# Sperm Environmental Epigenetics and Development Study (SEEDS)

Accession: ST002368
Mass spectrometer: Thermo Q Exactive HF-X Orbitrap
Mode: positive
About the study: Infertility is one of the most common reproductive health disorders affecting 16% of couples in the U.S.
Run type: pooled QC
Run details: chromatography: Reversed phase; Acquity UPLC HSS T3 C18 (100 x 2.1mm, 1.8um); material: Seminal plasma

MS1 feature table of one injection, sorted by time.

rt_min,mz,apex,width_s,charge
9.96,203.1431,4.6e6,5,-
9.96,372.2056,4.6e6,4,-
9.96,145.0649,4.5e6,5,-
9.96,141.0700,4.4e6,5,-
9.96,121.0649,4.4e6,5,-
9.96,133.0649,4.4e6,5,-
9.96,161.0961,4.4e6,5,-
9.96,239.1794,4.3e6,5,-
9.96,155.0856,4.3e6,5,-
9.96,81.0699,4.2e6,5,-
9.96,147.0805,4.0e6,5,-
9.96,109.1013,4.0e6,6,-
9.96,135.1169,4.0e6,5,-
9.96,209.1170,3.8e6,5,-
9.96,173.0961,3.8e6,5,-
9.96,424.1542,3.6e6,6,-
9.96,215.1431,3.5e6,5,-
9.96,159.0805,3.4e6,4,-
9.96,85.0648,3.4e6,5,-
9.96,169.1012,3.2e6,5,-
9.96,177.1275,3.1e6,5,-
9.96,191.1431,3.1e6,8,-
9.96,187.1482,3.1e6,5,-
9.96,161.1325,2.9e6,5,-
9.96,197.1325,2.8e6,5,-
9.96,391.1793,2.8e6,5,-
9.96,397.1964,2.8e6,8,-
9.96,429.1578,2.7e6,8,-
9.96,149.0962,2.7e6,5,-
9.96,203.1066,2.7e6,4,-
9.96,111.0805,2.6e6,5,-
9.96,241.1586,2.6e6,5,-
9.96,165.1275,2.5e6,5,-
9.96,231.1379,2.4e6,6,-
9.96,135.0805,2.4e6,5,-
9.96,195.1380,2.4e6,5,-
9.96,424.1646,2.2e6,8,-
9.96,388.1331,2.2e6,5,-
9.96,95.0492,2.2e6,5,-
9.96,123.0805,2.1e6,12,-
9.96,429.1761,1.8e6,11,-
9.96,181.1012,1.8e6,7,-
9.96,302.2325,1.8e6,6,-
9.96,305.2110,1.7e6,5,-
9.96,153.0910,1.5e6,7,-
9.96,185.0962,1.4e6,4,-
9.96,97.0648,1.4e6,6,-
9.96,137.0962,1.3e6,6,-
9.96,151.1119,1.3e6,7,-
9.96,221.1169,1.3e6,9,-
9.96,181.1223,1.2e6,6,-
9.96,125.0962,1.2e6,6,-
9.96,179.1065,1.2e6,11,-
9.96,375.2143,1.2e6,6,-
9.96,253.1429,1.1e6,9,-
9.96,237.1483,1.1e6,8,-
9.98,373.1984,7.8e6,7,1
9.98,200.1645,3.9e6,6,-
9.98,438.1697,1.2e6,8,-
10.00,254.1725,3.1e6,6,-
10.00,802.4194,2.3e6,5,2
10.00,222.1464,2.0e6,7,-
10.00,467.3199,1.8e6,9,-
10.00,223.1692,9.6e5,6,-
10.02,490.2912,2.7e7,4,1
10.02,261.1848,5.7e6,5,-
10.02,195.0993,3.7e6,13,-
10.02,802.6704,3.5e6,5,-
10.02,155.1067,1.5e6,8,-
10.04,378.2637,4.1e6,6,-
10.04,203.0525,1.5e6,6,-
10.07,245.1536,2.0e7,6,-
10.07,265.1797,1.9e7,4,-
10.07,498.2852,4.0e6,4,-
10.07,217.1587,1.9e6,4,-
10.09,415.2087,2.9e6,6,-
10.12,117.0911,4.8e6,52,1
10.12,241.0293,9.7e5,4,-
10.14,387.1777,1.6e7,4,-
10.14,347.1852,9.5e6,4,-
10.14,464.3008,8.5e6,6,1
10.14,136.9897,5.2e6,25,-
10.16,166.9849,2.6e7,20,-
10.16,196.0029,2.2e7,20,-
10.16,173.0288,1.9e7,20,1
10.16,151.0053,1.9e7,14,-
10.16,132.9583,1.4e7,15,1
10.16,134.1176,1.3e7,65,-
10.16,237.1097,1.2e6,7,-
10.16,153.0339,1.0e6,101,-
10.19,299.2004,2.7e7,6,1
10.19,409.1897,1.2e7,6,1
10.19,263.2004,8.3e6,6,1
10.19,273.1848,5.9e6,6,1
10.19,425.1621,4.4e6,6,-
10.19,289.2160,4.1e6,7,-
10.19,121.1013,3.3e6,7,-
10.19,291.1953,2.8e6,9,-
10.19,406.1437,2.7e6,4,-
10.19,427.1625,2.6e6,6,-
10.19,275.2004,2.5e6,9,-
10.19,271.2055,2.1e6,7,-
10.19,500.3008,2.0e6,7,-
10.19,259.1692,2.0e6,6,-
10.19,281.1899,1.9e6,9,-
10.19,245.1900,1.9e6,4,-
10.19,265.2161,1.7e6,4,-
10.19,407.1522,1.5e6,6,-
10.19,94.0414,1.5e6,7,-
10.19,147.1170,1.4e6,9,-
10.19,213.1097,1.2e6,18,-
10.19,98.3044,1.1e6,4,-
10.19,424.1542,1.1e6,4,-
10.21,331.1902,1.0e7,12,1
10.21,313.1796,5.5e6,7,1
10.21,387.1478,9.4e5,7,-
10.24,207.1355,4.2e6,6,-
10.29,375.2139,1.3e7,5,1
10.29,162.9892,3.4e6,133,-
10.29,498.2850,2.8e6,6,-
10.29,225.1096,2.6e6,6,-
10.29,156.9528,9.8e5,49,-
10.31,118.1227,2.6e7,40,-
10.31,163.9767,2.6e7,37,-
10.31,196.0029,2.3e7,36,-
10.31,173.0288,1.9e7,36,-
10.31,134.9965,8.0e6,21,-
10.31,127.0347,6.2e6,133,-
10.31,168.0080,1.7e6,350,-
10.31,174.0288,1.4e6,130,-
10.31,217.0158,1.1e6,240,-
10.34,118.9790,2.0e7,16,-
10.34,395.2402,1.1e7,4,-
10.34,319.2266,6.3e6,4,-
10.34,392.2429,6.2e6,6,-
10.34,432.2744,2.1e6,6,-
10.36,365.2321,1.2e7,6,-
10.36,347.2215,3.7e6,4,-
10.36,421.1896,3.5e6,7,1
10.36,261.1848,1.3e6,7,-
10.36,179.1043,1.2e6,12,-
10.39,723.4082,2.2e7,6,-
10.39,279.1741,2.1e7,4,1
10.39,213.1273,1.6e7,4,-
10.39,405.1358,1.3e7,7,1
10.39,395.1803,1.2e7,7,1
10.39,255.1378,1.0e7,4,-
10.39,93.2979,9.3e6,6,-
10.39,231.1379,9.1e6,6,-
10.39,349.2006,8.3e6,6,1
10.39,83.2999,8.0e6,4,-
10.39,418.1435,7.2e6,6,-
10.39,387.1252,6.4e6,7,-
10.39,171.0804,5.5e6,4,-
10.39,93.2988,5.1e6,6,-
10.39,91.0543,4.9e6,6,-
10.39,201.1273,4.9e6,6,-
10.39,203.1064,4.7e6,6,-
10.39,185.0961,4.4e6,6,-
10.39,269.1898,4.4e6,6,-
10.39,129.0699,4.3e6,6,-
10.39,173.0961,4.1e6,4,-
10.39,386.1171,3.6e6,7,-
10.39,145.1013,3.4e6,6,-
10.39,409.1316,3.3e6,6,-
10.39,219.1379,3.3e6,7,-
10.39,143.0856,3.3e6,6,-
10.39,131.0856,3.3e6,6,-
10.39,187.1117,3.3e6,6,-
10.39,171.1168,3.1e6,6,-
10.39,128.0621,3.0e6,6,-
10.39,199.1117,3.0e6,6,-
10.39,145.0648,2.8e6,6,-
10.39,117.0699,2.8e6,6,-
10.39,287.2003,2.7e6,7,-
10.39,436.1541,2.7e6,7,-
10.39,215.1066,2.6e6,4,-
10.39,191.1066,2.5e6,7,-
10.39,169.1012,2.5e6,4,-
10.39,105.0699,2.5e6,7,-
10.39,133.0648,2.4e6,6,-
10.39,115.0543,2.3e6,9,-
10.39,223.1117,2.3e6,4,-
10.39,185.1325,2.2e6,7,-
10.39,435.1688,2.2e6,6,-
10.39,157.1012,2.0e6,9,-
10.39,159.1169,1.9e6,6,-
10.39,141.0699,1.9e6,4,-
10.39,404.1280,1.9e6,7,-
10.39,147.0805,1.8e6,7,-
10.39,109.0649,1.8e6,6,-
10.39,201.0910,1.8e6,4,-
10.39,377.1700,1.8e6,7,-
10.39,181.1012,1.8e6,4,-
10.39,107.0492,1.7e6,7,-
10.39,189.1274,1.6e6,6,-
10.39,439.1623,1.6e6,6,-
10.39,149.0961,1.4e6,9,-
10.39,121.0649,1.4e6,6,-
10.39,94.0414,1.4e6,7,-
